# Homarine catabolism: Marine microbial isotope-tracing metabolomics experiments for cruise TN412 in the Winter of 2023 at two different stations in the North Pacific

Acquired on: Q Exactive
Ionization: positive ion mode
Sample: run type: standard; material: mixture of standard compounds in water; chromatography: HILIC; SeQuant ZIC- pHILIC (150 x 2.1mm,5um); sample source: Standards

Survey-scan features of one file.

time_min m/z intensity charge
0.04 136.022 2.3e5 -
0.04 109.101 2.2e5 -
0.04 208.043 1.0e5 -
0.04 224.063 8.2e4 -
0.04 167.107 4.5e4 -
0.05 149.023 2.2e5 -
0.05 137.132 1.8e5 -
0.05 297.082 1.6e5 -
0.05 121.101 1.5e5 -
0.05 170.027 1.5e5 -
0.05 127.112 1.3e5 -
0.05 119.086 1.1e5 -
0.05 111.117 1.1e5 -
0.05 149.045 1.0e5 -
0.05 71.086 7.2e4 -
0.05 184.043 7.0e4 -
0.05 171.138 5.4e4 -
0.05 199.169 5.2e4 -
0.05 217.097 4.4e4 -
0.05 392.288 4.0e4 -
0.05 225.043 3.5e4 -
0.07 159.027 6.5e4 -
0.08 98.061 1.2e5 -
0.08 73.040 8.6e4 -
0.08 215.164 6.3e4 -
0.10 136.971 9.3e4 -
0.12 168.069 1.8e5 -
0.12 130.086 1.7e5 -
0.12 101.108 1.6e5 -
0.12 100.051 1.3e5 -
0.12 125.108 1.3e5 -
0.12 236.073 8.0e4 -
0.12 131.118 6.7e4 -
0.12 139.087 6.5e4 -
0.12 157.097 5.7e4 -
0.12 143.118 5.2e4 -
0.12 142.086 5.0e4 -
0.13 104.071 2.3e5 -
0.13 365.104 2.0e5 -
0.13 100.112 1.9e5 -
0.13 410.161 1.5e5 -
0.13 184.889 1.0e5 -
0.13 339.345 1.0e5 -
0.13 423.157 8.4e4 -
0.13 397.166 6.3e4 -
0.13 160.097 5.8e4 -
0.13 290.853 3.8e4 -
0.13 104.107 3.6e4 -
0.15 94.066 1.6e5 -
0.15 369.135 1.6e5 -
0.15 363.087 1.2e5 -
0.15 80.948 7.8e4 -
0.15 224.881 6.4e4 -
0.15 66.035 5.1e4 -
0.15 382.130 4.0e4 -
0.15 82.945 3.4e4 -
0.15 310.044 3.2e4 -
0.16 354.099 1.6e5 -
0.16 292.876 5.9e4 -
0.18 270.148 3.7e4 -
0.20 294.952 1.9e5 -
0.20 520.355 1.5e5 1
0.20 380.874 1.4e5 -
0.20 144.927 7.2e4 -
0.20 253.924 5.3e4 -
0.20 186.912 3.6e4 -
0.20 508.847 3.4e4 -
0.20 161.096 3.4e4 -
0.20 694.847 2.8e4 -
0.21 318.900 2.3e5 -
0.21 362.092 1.3e5 -
0.21 407.150 8.0e4 -
0.21 213.931 3.0e4 -
0.23 178.123 1.2e5 -
0.23 252.928 9.8e4 -
0.23 334.944 7.6e4 -
0.23 71.069 5.7e4 -
0.23 358.918 5.3e4 -
0.23 115.095 4.0e4 -
0.23 112.421 3.7e4 -
0.23 358.892 2.8e4 -
0.23 226.936 2.5e4 -
0.24 424.864 8.4e4 -
0.24 408.145 6.9e4 -
0.24 548.865 6.9e4 -
0.24 60.081 5.8e4 -
0.24 486.865 5.6e4 -
0.24 122.097 4.9e4 -
0.24 215.077 4.1e4 -
0.24 654.829 3.6e4 -
0.24 332.869 3.1e4 -
0.24 147.959 3.0e4 -
0.26 212.936 1.2e5 -
0.26 402.882 1.1e5 -
0.26 446.846 1.1e5 -
0.26 336.326 2.9e4 -
0.26 314.903 2.7e4 -
0.28 296.918 2.3e5 -
0.28 526.883 9.3e4 -
0.28 91.030 7.4e4 -
0.28 552.810 3.4e4 -
0.29 108.081 8.8e4 -
0.29 208.939 8.0e4 -
0.29 319.895 6.4e4 -
0.29 362.023 5.2e4 -
0.29 106.065 5.1e4 -
0.29 128.082 2.7e4 -
0.29 136.076 2.5e4 -
0.31 245.095 2.7e4 -
0.32 464.883 8.1e4 -
0.32 193.095 5.3e4 -
0.32 435.182 4.5e4 -
0.32 570.847 3.8e4 -
0.32 112.421 3.4e4 -
0.32 142.123 3.1e4 -
0.34 130.065 4.8e4 -
0.34 716.829 4.1e4 -
0.34 236.922 2.6e4 -
0.34 158.137 2.5e4 -
0.36 75.100 1.6e5 -
0.36 380.900 1.1e5 -
0.36 226.905 4.1e4 -
0.36 104.009 3.4e4 -
0.36 312.229 3.4e4 -
0.36 270.148 3.1e4 -
0.36 141.113 2.7e4 -
0.37 212.033 1.3e5 -
0.37 88.113 8.8e4 -
0.37 632.847 6.0e4 -
0.37 152.047 3.6e4 -
0.37 112.051 3.4e4 -
0.37 283.103 3.4e4 -
0.37 230.140 2.8e4 -
0.37 325.080 2.7e4 -
0.39 258.054 2.7e4 -
0.39 149.117 2.5e4 -
0.40 400.916 4.9e4 -
0.40 486.839 4.1e4 -
0.40 106.972 2.9e4 -
0.40 171.138 2.9e4 -
0.40 124.040 2.7e4 -
0.42 107.967 6.3e4 -
0.42 112.421 4.2e4 -
0.42 149.014 3.7e4 -
0.42 402.015 2.5e4 -
0.43 91.030 8.3e4 -
0.43 335.978 5.0e4 -
0.46 226.180 2.7e4 -
0.46 169.980 2.6e4 -
0.46 93.045 2.5e4 -
0.48 310.061 4.2e4 -
0.48 106.053 3.1e4 -
0.48 75.094 2.6e4 -
0.49 112.051 4.5e4 -
0.49 358.201 4.3e4 -
0.49 800.812 3.1e4 -
0.51 119.069 1.1e5 -
0.51 166.975 7.1e4 -
0.51 142.086 2.8e4 -
0.51 199.169 2.6e4 -
0.53 112.076 1.0e5 -
0.53 256.059 6.5e4 -
0.53 93.041 5.9e4 -
0.53 275.914 2.8e4 -
0.54 460.269 4.3e4 -
0.54 152.047 4.2e4 -
0.54 592.828 2.8e4 -
0.56 428.275 1.8e5 -
0.56 381.109 3.0e4 -
0.57 122.006 3.3e4 -
0.57 492.324 3.2e4 -
0.57 184.181 2.7e4 -
0.59 252.025 5.2e4 -
0.59 102.055 2.5e4 -
0.60 112.050 4.0e4 -
0.60 239.148 2.6e4 -
0.63 112.421 5.0e4 -
0.63 141.113 2.9e4 -
0.66 105.045 4.9e4 -
0.66 65.027 3.2e4 -
0.66 125.090 2.7e4 -
0.68 112.050 3.4e4 -
0.68 284.294 2.9e4 -
0.68 114.128 2.8e4 -
0.68 141.102 2.7e4 -
0.69 286.212 6.1e4 -
0.71 144.077 2.6e4 -
0.71 158.154 2.5e4 -
0.72 460.269 4.5e4 -
0.72 227.212 2.9e4 -
0.72 239.148 2.8e4 -
0.72 273.253 2.6e4 -
0.72 431.384 2.5e4 -
0.74 342.107 1.0e5 -
0.74 128.082 2.8e4 -
0.76 136.112 2.7e4 -
0.77 112.087 1.2e5 -
0.77 77.039 2.6e4 -
0.77 116.071 2.6e4 -
0.80 708.511 4.1e4 -
